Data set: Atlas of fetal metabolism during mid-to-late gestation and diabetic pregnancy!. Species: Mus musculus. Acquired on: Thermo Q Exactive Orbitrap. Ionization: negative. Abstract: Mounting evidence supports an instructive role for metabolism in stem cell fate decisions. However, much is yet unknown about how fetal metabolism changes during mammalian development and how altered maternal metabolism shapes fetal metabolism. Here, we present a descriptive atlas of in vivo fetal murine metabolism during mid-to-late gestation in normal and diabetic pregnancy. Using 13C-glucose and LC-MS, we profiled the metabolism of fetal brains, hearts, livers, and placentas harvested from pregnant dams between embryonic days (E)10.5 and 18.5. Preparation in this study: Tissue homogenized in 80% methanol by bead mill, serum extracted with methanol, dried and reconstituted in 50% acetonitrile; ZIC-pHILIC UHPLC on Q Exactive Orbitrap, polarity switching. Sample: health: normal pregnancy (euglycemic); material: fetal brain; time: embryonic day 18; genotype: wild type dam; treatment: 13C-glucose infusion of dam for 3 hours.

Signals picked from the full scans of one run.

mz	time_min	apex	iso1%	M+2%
470.0074	5.82	1.5e4	-	-
105.0179	5.87	1.2e5	-	-
365.0352	5.87	7.7e4	-	-
114.0223	5.87	6.0e4	-	-
171.0764	5.87	3.9e4	-	-
117.0648	5.87	3.3e4	-	-
154.0472	5.87	2.3e4	-	-
288.0207	5.87	2.2e4	-	-
341.0718	5.87	1.9e4	-	-
220.9356	5.87	1.7e4	-	-
230.9854	5.87	1.5e4	-	-
188.0230	5.87	1.3e4	-	-
149.0441	5.92	1.8e5	-	-
116.9271	5.92	1.8e5	-	-
175.0713	5.92	6.2e4	-	-
336.8976	5.92	5.9e4	22	-
187.1076	5.92	5.7e4	-	-
390.9804	5.92	4.3e4	-	-
140.9849	5.92	4.0e4	-	-
105.9345	5.92	3.7e4	-	-
177.0395	5.92	3.5e4	-	-
172.0454	5.92	2.5e4	-	-
246.1089	5.92	2.3e4	-	-
402.0924	5.92	2.0e4	-	-
250.9857	5.92	1.8e4	-	-
179.0339	5.92	1.7e4	-	-
208.9338	5.92	1.6e4	-	-
308.0567	5.92	1.4e4	-	-
242.0403	5.98	8.6e4	-	-
236.0040	5.98	6.3e4	-	-
114.0415	5.98	6.0e4	-	-
282.0837	5.98	5.8e4	-	-
205.0818	5.98	4.8e4	-	-
222.0431	5.98	4.3e4	-	-
254.0329	5.98	3.7e4	-	-
218.0297	5.98	3.4e4	-	-
226.0381	5.98	3.2e4	-	-
305.0620	5.98	3.2e4	-	-
406.9014	5.98	3.1e4	-	-
94.9691	5.98	3.1e4	-	-
182.9739	5.98	3.0e4	-	-
138.0216	5.98	2.7e4	-	-
253.0307	5.98	2.7e4	-	-
217.1181	5.98	2.4e4	-	-
305.0107	5.98	2.4e4	-	-
317.1108	5.98	2.2e4	-	-
114.0580	5.98	2.1e4	-	-
308.0122	5.98	2.1e4	-	-
320.0614	5.98	2.1e4	-	-
127.9976	5.98	1.9e4	-	-
602.2406	5.98	1.9e4	-	-
411.0886	5.98	1.9e4	-	-
244.1182	5.98	1.8e4	-	-
226.0116	5.98	1.4e4	-	-
114.0713	5.98	1.3e4	-	-
216.0867	6.03	1.4e5	-	-
354.0823	6.03	1.1e5	20	-
88.0390	6.03	1.0e5	-	-
131.0448	6.03	9.4e4	-	-
270.0648	6.03	8.7e4	-	-
405.1033	6.03	8.1e4	19	-
413.1353	6.03	7.4e4	-	-
212.0223	6.03	7.4e4	-	-
399.0957	6.03	7.2e4	-	-
361.1397	6.03	5.9e4	-	-
594.2088	6.03	5.6e4	-	-
429.1502	6.03	4.8e4	-	-
114.0878	6.03	4.7e4	-	-
333.0114	6.03	4.5e4	-	-
218.0214	6.03	4.5e4	-	-
114.0687	6.03	4.3e4	-	-
332.1344	6.03	3.8e4	-	-
371.1086	6.03	3.5e4	-	-
392.0582	6.03	2.8e4	-	-
255.0343	6.03	2.8e4	-	-
236.0232	6.03	2.6e4	-	-
235.9527	6.03	2.6e4	-	-
240.0538	6.03	2.3e4	-	-
166.0301	6.03	2.2e4	-	-
182.9799	6.03	2.2e4	-	-
362.9686	6.03	2.1e4	-	-
421.0777	6.03	2.1e4	-	-
187.0600	6.03	2.1e4	-	-
118.0213	6.03	2.0e4	-	-
376.0641	6.03	2.0e4	-	-
258.0144	6.03	1.8e4	-	-
174.0761	6.03	1.7e4	-	-
181.0623	6.03	1.6e4	-	-
343.0625	6.03	1.6e4	-	-
276.0537	6.03	1.5e4	-	-
112.0108	6.03	1.4e4	-	-
112.0390	6.03	1.2e4	-	-
252.1083	6.08	1.2e5	-	-
229.0473	6.08	7.1e4	-	-
232.9238	6.08	5.3e4	-	-
180.0016	6.08	4.3e4	-	-
180.0738	6.08	3.0e4	-	-
277.0857	6.08	3.0e4	-	-
163.0388	6.08	2.8e4	-	-
144.0652	6.08	2.3e4	-	-
162.0394	6.08	2.0e4	-	-
329.1235	6.08	1.8e4	-	-
370.0682	6.08	1.7e4	-	-
166.0167	6.08	1.7e4	-	-
220.0818	6.08	1.7e4	-	-
334.9906	6.13	1.1e5	14	-
295.0834	6.13	1.1e5	-	-
196.0732	6.13	1.0e5	-	-
239.0028	6.13	1.0e5	-	-
135.0442	6.13	8.6e4	-	-
134.9868	6.13	7.6e4	-	-
316.9800	6.13	7.3e4	-	-
141.0655	6.13	6.3e4	-	-
159.0762	6.13	5.8e4	-	-
135.0713	6.13	5.4e4	-	-
180.0925	6.13	4.4e4	-	-
522.2440	6.13	4.1e4	-	-
324.0564	6.13	3.6e4	-	-
184.9857	6.13	3.4e4	-	-
520.2646	6.13	3.3e4	-	-
544.2263	6.13	3.2e4	-	-
294.0873	6.13	3.2e4	-	-
378.1032	6.13	3.1e4	-	-
145.0604	6.13	3.1e4	-	-
333.9943	6.13	2.8e4	-	-
238.0064	6.13	2.8e4	-	-
129.0327	6.13	2.8e4	-	-
152.5334	6.13	2.4e4	-	-
542.2470	6.13	2.3e4	-	-
361.1243	6.13	2.3e4	-	-
552.2582	6.13	2.2e4	-	-
369.0974	6.13	2.2e4	-	-
315.9836	6.13	1.9e4	-	-
241.0934	6.13	1.6e4	-	-
86.0233	6.13	1.5e4	-	-
154.0609	6.13	1.4e4	-	-
308.9944	6.18	1.5e5	-	-
309.0457	6.18	1.1e5	-	-
182.9909	6.18	1.0e5	-	-
339.1914	6.18	8.3e4	-	-
120.0652	6.18	6.9e4	-	-
167.0119	6.18	5.3e4	-	-
363.1529	6.18	5.2e4	-	-
114.0183	6.18	3.3e4	-	-
361.1736	6.18	3.0e4	-	-
331.0699	6.18	2.7e4	-	-
279.0522	6.18	2.3e4	-	-
356.1191	6.18	2.3e4	-	-
166.0773	6.18	2.1e4	-	-
184.9684	6.18	1.8e4	-	-
124.0060	6.18	1.4e4	-	-
164.0374	6.23	1.6e5	-	-
252.0653	6.23	1.1e5	-	-
182.9955	6.23	9.4e4	-	-
135.0692	6.23	7.2e4	-	-
135.0231	6.23	6.4e4	-	-
326.0720	6.23	5.9e4	-	-
135.0329	6.23	4.5e4	-	-
356.0647	6.23	3.5e4	-	-
290.0875	6.23	3.0e4	-	-
160.0965	6.23	2.7e4	-	-
377.1556	6.23	2.6e4	-	-
137.9853	6.23	2.4e4	-	-
338.0030	6.23	2.3e4	-	-
135.0354	6.23	2.2e4	-	-
232.0930	6.23	2.0e4	-	-
182.9763	6.23	1.9e4	-	-
287.0642	6.23	1.5e4	-	-
158.1173	6.29	1.4e5	-	-
99.0437	6.29	1.0e5	-	-
135.0108	6.29	9.7e4	-	-
115.0022	6.29	7.6e4	-	-
141.0155	6.29	6.9e4	-	-
273.0280	6.29	6.1e4	-	-
327.1586	6.29	4.3e4	-	-
345.1030	6.29	3.9e4	-	-
360.1294	6.29	3.4e4	-	-
206.1021	6.29	2.6e4	-	-
144.1016	6.29	2.5e4	-	-
175.0237	6.29	2.4e4	-	-
135.0070	6.29	2.4e4	-	-
262.1292	6.29	2.3e4	-	-
203.1029	6.29	2.2e4	-	-
330.0663	6.29	2.2e4	-	-
159.0397	6.29	2.1e4	-	-
160.0602	6.29	1.9e4	-	-
202.0824	6.29	1.7e4	-	-
160.0238	6.29	1.5e4	-	-
129.9988	6.29	1.5e4	-	-
204.0867	6.29	1.4e4	-	-
245.1135	6.34	8.3e4	-	-
211.0384	6.34	8.3e4	-	-
365.1193	6.34	5.1e4	-	-
185.0057	6.34	4.2e4	-	-
347.0575	6.34	3.3e4	-	-
304.1008	6.34	2.7e4	-	-
193.0343	6.34	2.5e4	-	-
254.0719	6.34	1.7e4	-	-
224.9984	6.34	1.6e4	-	-
362.1017	6.34	1.6e4	-	-
